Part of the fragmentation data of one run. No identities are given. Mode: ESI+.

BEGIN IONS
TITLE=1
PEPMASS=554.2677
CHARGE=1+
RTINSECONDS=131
64.9761 12
317.1356 9
324.1993 8
325.1607 4
340.1951 6
365.3771 3
380.2119 3
424.9786 4
483.2091 7
526.2905 26
527.2753 9
554.2730 100
END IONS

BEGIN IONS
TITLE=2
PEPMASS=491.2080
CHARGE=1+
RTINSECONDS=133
72.0990 63
87.0639 5
103.0716 5
120.1020 100
121.0875 5
121.1032 8
123.1128 4
171.1693 11
180.1058 6
219.1692 20
END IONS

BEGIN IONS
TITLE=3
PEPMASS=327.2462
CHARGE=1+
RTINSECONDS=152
327.2561 100
327.3448 1
END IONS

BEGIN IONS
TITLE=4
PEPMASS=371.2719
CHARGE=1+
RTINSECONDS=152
266.9952 100
312.3265 36
END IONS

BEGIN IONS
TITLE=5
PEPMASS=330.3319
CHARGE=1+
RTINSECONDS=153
57.0723 23
69.0712 18
70.0671 19
71.0878 49
102.0944 23
106.0892 100
268.3077 13
269.2992 13
312.3251 23
END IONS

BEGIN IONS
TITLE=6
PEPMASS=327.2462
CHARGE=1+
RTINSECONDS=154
133.0847 100
239.1472 64
310.3141 70
END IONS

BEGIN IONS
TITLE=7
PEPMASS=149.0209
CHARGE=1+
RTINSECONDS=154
65.0409 23
89.0561 8
93.0343 7
107.0451 2
121.0208 13
121.1072 3
133.0828 4
149.0233 100
END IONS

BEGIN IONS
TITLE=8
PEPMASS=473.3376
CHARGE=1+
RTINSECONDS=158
87.0425 4
157.0829 15
173.1034 7
221.1337 8
236.0451 4
302.2292 5
315.1937 11
316.1763 8
320.1404 13
346.2868 5
363.1710 17
387.2331 5
392.2180 7
438.2812 8
457.2365 8
473.3440 100
END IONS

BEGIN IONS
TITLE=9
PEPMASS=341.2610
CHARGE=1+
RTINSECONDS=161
59.0494 15
88.0749 7
104.0736 23
106.0898 7
213.0701 7
228.0739 9
341.2631 100
END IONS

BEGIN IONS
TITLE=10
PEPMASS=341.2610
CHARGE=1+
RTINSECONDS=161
106.0838 13
121.0424 6
122.0067 4
135.9903 5
262.0334 20
289.1382 5
296.2910 13
297.2907 11
339.4113 2
341.2650 100
END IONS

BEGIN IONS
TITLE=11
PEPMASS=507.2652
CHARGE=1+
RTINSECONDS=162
86.0981 5
195.0605 3
239.1590 3
240.2321 7
273.1728 6
333.1824 6
359.1743 10
395.3076 1
493.2565 5
507.2716 100
END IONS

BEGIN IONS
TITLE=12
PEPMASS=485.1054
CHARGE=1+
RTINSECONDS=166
57.0676 51
103.0705 14
118.0225 33
163.1507 13
173.1277 20
217.1582 4
273.2355 7
303.1958 17
360.2571 4
373.2005 12
381.2702 16
401.2122 6
417.1943 13
441.1457 9
448.2357 4
458.2740 15
468.3064 7
468.3336 12
482.8062 8
485.1031 100
END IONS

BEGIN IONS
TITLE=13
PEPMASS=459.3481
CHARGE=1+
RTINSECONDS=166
59.0451 10
87.0477 8
221.1407 5
228.2260 7
228.2416 9
417.1819 10
441.1894 5
442.2998 2
444.3252 6
459.3513 100
END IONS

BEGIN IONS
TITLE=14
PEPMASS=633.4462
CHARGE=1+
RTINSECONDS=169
55.0520 38
60.0465 100
71.0894 38
97.0972 60
112.1115 35
163.1135 31
163.1509 39
211.1073 52
231.1037 61
239.0764 51
250.2566 37
257.0839 41
278.2773 39
303.1656 52
304.1003 46
308.1149 32
308.3016 61
311.1196 45
312.7983 33
316.1048 52
317.1309 33
318.2085 43
330.1637 45
336.2152 37
338.2661 66
343.1167 33
361.3505 38
386.3105 37
396.0687 59
400.2027 35
416.1754 41
417.1799 34
480.3037 35
505.2872 44
616.3923 31
618.3063 36
END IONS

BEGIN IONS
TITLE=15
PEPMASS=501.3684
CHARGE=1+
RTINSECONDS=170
67.0183 14
81.0356 11
89.0593 3
133.1090 10
149.0424 6
171.1369 4
177.1140 9
240.2343 10
256.9279 9
298.1594 8
309.0643 5
350.0550 14
374.2474 6
386.2655 5
400.3193 3
419.2448 10
453.2470 3
465.2883 5
483.2850 8
486.3380 2
501.3685 100
END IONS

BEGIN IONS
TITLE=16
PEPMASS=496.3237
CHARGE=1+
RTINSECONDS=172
57.0711 2
58.0722 3
70.0634 4
184.2010 3
207.0407 7
212.2439 3
223.0627 4
224.0660 4
256.2611 41
257.2677 7
274.2695 10
341.2098 3
479.3000 3
493.7784 2
496.3296 100
END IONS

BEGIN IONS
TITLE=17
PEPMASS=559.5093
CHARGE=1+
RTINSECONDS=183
55.0574 1
90.9746 1
97.1030 2
143.0841 2
149.1039 2
168.0921 2
189.1199 1
195.0844 1
207.1161 2
215.1401 1
217.1423 1
236.1491 3
251.1111 1
266.1652 2
273.1729 3
275.2746 2
279.1676 2
287.3063 4
314.8863 1
319.2088 2
341.0173 1
365.4235 1
411.2611 1
468.2979 1
470.3306 1
492.2270 1
532.3531 1
532.4013 2
556.0087 1
557.0123 1
559.5133 100
END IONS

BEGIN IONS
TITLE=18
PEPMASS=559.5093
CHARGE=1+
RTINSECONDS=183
95.0838 5
97.1032 5
135.0817 14
147.0694 19
147.1156 2
149.0960 27
155.0801 2
159.1150 5
160.0852 12
169.0952 6
175.1051 9
182.0753 6
211.1433 7
213.1323 3
227.1449 3
236.1213 4
251.1348 3
259.7173 2
264.1491 4
265.1673 3
281.1764 2
303.1914 7
313.1522 3
313.1898 10
324.1355 6
327.2086 3
327.2585 3
378.2240 2
411.2822 2
471.3733 5
474.4016 3
515.3303 3
516.3035 3
517.2706 2
556.4981 2
559.5123 100
END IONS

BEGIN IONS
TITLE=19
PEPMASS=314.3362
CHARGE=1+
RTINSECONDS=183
71.0874 5
135.8532 4
161.0931 2
256.0883 2
287.1184 1
314.3406 100
END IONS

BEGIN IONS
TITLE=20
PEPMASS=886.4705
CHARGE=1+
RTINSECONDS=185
233.2305 28
248.3085 11
604.5503 19
606.3039 100
799.4839 18
830.4083 45
830.5578 32
831.4246 89
882.1469 12
883.5133 32
END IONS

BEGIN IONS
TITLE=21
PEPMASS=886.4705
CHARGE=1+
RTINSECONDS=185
154.0799 23
288.0185 10
402.3557 4
439.2188 12
448.2775 2
503.8090 11
551.4933 9
615.9711 3
617.5168 12
701.4500 9
732.4075 4
749.4109 14
802.3707 6
830.4052 11
830.4328 18
831.4066 22
852.5451 4
853.5673 21
886.4777 100
END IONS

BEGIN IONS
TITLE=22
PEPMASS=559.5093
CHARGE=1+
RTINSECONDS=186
117.0889 4
149.0938 6
167.1927 2
189.1278 1
190.1283 5
235.1441 4
306.1859 3
469.2906 6
469.3174 2
559.5161 100
END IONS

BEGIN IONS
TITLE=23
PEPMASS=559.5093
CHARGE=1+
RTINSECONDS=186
138.0790 2
207.0980 7
254.2517 5
281.0406 5
284.2902 4
352.0992 2
412.2578 3
414.1798 2
416.3672 1
423.3115 1
493.1964 3
504.2430 3
506.1408 1
517.3026 3
546.6724 1
556.8688 1
559.5142 100
END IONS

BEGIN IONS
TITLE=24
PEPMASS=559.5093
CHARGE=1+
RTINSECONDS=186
55.0521 17
94.0257 16
143.0838 24
156.0973 16
172.0705 24
267.1708 26
350.1784 15
359.3313 13
392.1082 6
405.3176 14
411.2686 10
449.2732 3
478.3195 5
489.3527 4
513.3423 2
513.3698 3
514.7416 3
516.3303 11
520.6027 5
559.5128 100
END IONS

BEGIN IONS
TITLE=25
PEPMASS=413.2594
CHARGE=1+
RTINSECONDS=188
185.1516 27
256.7906 3
300.2865 2
413.2639 100
END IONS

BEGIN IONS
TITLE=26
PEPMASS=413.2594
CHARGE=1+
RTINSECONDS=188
81.1174 14
159.0847 64
161.0592 16
185.1467 30
210.1914 54
233.0844 100
256.2645 22
278.8029 7
283.2838 22
302.1949 16
312.3103 28
368.2592 16
END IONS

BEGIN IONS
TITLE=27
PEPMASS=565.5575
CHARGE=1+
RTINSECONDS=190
157.1148 12
175.0836 21
198.2206 13
281.2963 100
282.2779 75
283.2771 25
284.2842 10
298.7314 24
299.3075 72
300.3083 10
305.1326 21
309.3244 14
310.3098 42
311.3075 42
312.3451 9
327.3332 59
328.3319 35
328.3539 17
354.3450 7
430.9260 13
433.0920 6
462.4954 7
550.5593 13
END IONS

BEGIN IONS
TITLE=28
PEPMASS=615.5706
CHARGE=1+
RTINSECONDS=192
88.0473 2
89.0569 2
133.0884 3
237.1660 1
249.0957 1
257.0904 2
297.0843 2
298.2813 1
301.1435 2
305.2635 1
312.2476 1
312.3275 1
334.2456 1
376.2560 2
377.2698 1
402.1979 2
419.2253 1
531.3782 1
544.4106 1
580.9793 1
586.3112 2
613.2689 2
615.5771 100
END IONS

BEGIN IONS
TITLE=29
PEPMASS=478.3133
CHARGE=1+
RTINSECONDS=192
57.0685 39
62.9804 72
73.0649 70
87.0474 19
89.0564 47
89.0657 30
107.0818 58
119.9112 20
133.0839 69
139.1452 24
156.1760 15
240.2375 39
240.2674 20
256.2628 14
265.1432 36
268.2653 33
270.1064 67
310.3207 100
312.3220 84
321.2567 32
329.1953 32
335.2833 42
336.2307 62
345.2402 17
361.2839 13
376.0789 26
379.3288 16
386.3422 34
404.2056 37
420.2788 21
434.2527 58
435.2609 37
437.3521 45
462.7783 13
END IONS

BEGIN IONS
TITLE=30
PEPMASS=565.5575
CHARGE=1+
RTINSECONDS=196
80.0484 7
97.1052 32
158.9592 30
226.9424 16
281.2963 100
282.2864 69
283.2647 23
299.2997 64
299.3327 13
309.3212 44
310.3089 31
327.3375 26
333.3189 37
381.2037 18
383.3932 15
430.9027 26
465.3400 13
495.2775 12
531.4832 10
550.5553 18
556.6616 5
END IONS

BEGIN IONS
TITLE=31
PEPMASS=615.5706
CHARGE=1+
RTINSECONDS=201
101.0959 2
220.1591 1
226.1841 1
243.0715 1
348.2658 2
455.2955 1
533.4139 1
572.1819 1
599.5534 1
615.5776 100
END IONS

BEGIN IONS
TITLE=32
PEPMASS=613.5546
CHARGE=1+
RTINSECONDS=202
68.0606 21
87.0437 100
145.0809 23
150.0916 16
178.0798 28
203.1260 39
265.2500 10
295.2489 13
300.2853 35
341.2962 46
377.3145 19
429.3368 11
453.3981 15
497.2801 11
500.3305 7
515.2672 26
519.4354 26
554.3260 16
611.0890 17
611.5767 8
END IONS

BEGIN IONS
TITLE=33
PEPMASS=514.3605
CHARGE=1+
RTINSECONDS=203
176.0701 7
177.0732 3
211.1437 6
377.3174 71
378.3234 27
390.2410 3
514.3677 100
END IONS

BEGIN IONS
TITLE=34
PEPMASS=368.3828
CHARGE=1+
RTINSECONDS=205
84.0806 18
104.1040 100
266.9958 14
355.0628 100
355.0899 81
END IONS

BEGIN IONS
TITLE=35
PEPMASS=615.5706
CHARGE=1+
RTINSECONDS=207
123.0817 2
137.1284 2
264.1051 2
271.2389 2
331.2516 1
359.2173 1
375.2520 1
503.2206 1
561.0600 1
597.5437 1
599.5629 1
612.5267 1
615.5789 100
END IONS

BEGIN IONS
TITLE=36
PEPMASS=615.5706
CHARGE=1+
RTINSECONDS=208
57.0320 3
84.0823 1
87.0417 1
240.0330 1
240.2481 2
242.2914 1
299.2874 3
334.3018 2
337.3261 2
353.3565 1
355.3799 1
376.2505 1
377.3149 1
392.2704 2
392.3005 1
413.9311 1
415.2548 1
443.9810 1
459.4079 1
514.3738 2
520.3900 1
539.3774 1
595.5298 1
611.8939 1
612.0994 1
613.0677 1
615.5793 100
END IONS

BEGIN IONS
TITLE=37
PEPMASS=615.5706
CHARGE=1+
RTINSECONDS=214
57.0316 1
117.0953 1
242.0964 1
320.2138 2
599.5047 1
612.7258 1
613.6489 2
615.5784 100
END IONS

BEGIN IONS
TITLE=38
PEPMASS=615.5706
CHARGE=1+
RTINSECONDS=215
71.0833 82
73.0438 68
107.0841 47
118.0642 49
119.0832 14
129.9892 72
156.1716 20
157.1718 42
187.1504 68
199.0816 100
207.1018 46
240.2585 14
266.9951 21
302.1754 14
306.1508 66
308.3143 43
309.3190 92
327.3060 42
331.1929 34
331.2513 20
333.3228 44
339.3537 32
349.1953 40
352.3365 55
355.3613 35
371.1082 41
376.2501 46
376.2697 37
416.2270 34
471.3719 25
496.1630 22
526.4415 20
534.5490 74
573.3463 42
584.4313 43
END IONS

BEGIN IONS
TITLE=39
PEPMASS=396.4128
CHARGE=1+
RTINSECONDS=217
57.0686 40
130.1606 100
186.1781 35
200.2026 45
202.2127 29
298.1100 19
340.3566 32
END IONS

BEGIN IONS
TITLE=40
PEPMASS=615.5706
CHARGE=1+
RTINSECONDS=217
195.1284 96
243.1312 50
364.2812 26
377.2715 100
476.1590 52
END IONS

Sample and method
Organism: Antarctic bacteria
MS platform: Agilent QTOF
Title: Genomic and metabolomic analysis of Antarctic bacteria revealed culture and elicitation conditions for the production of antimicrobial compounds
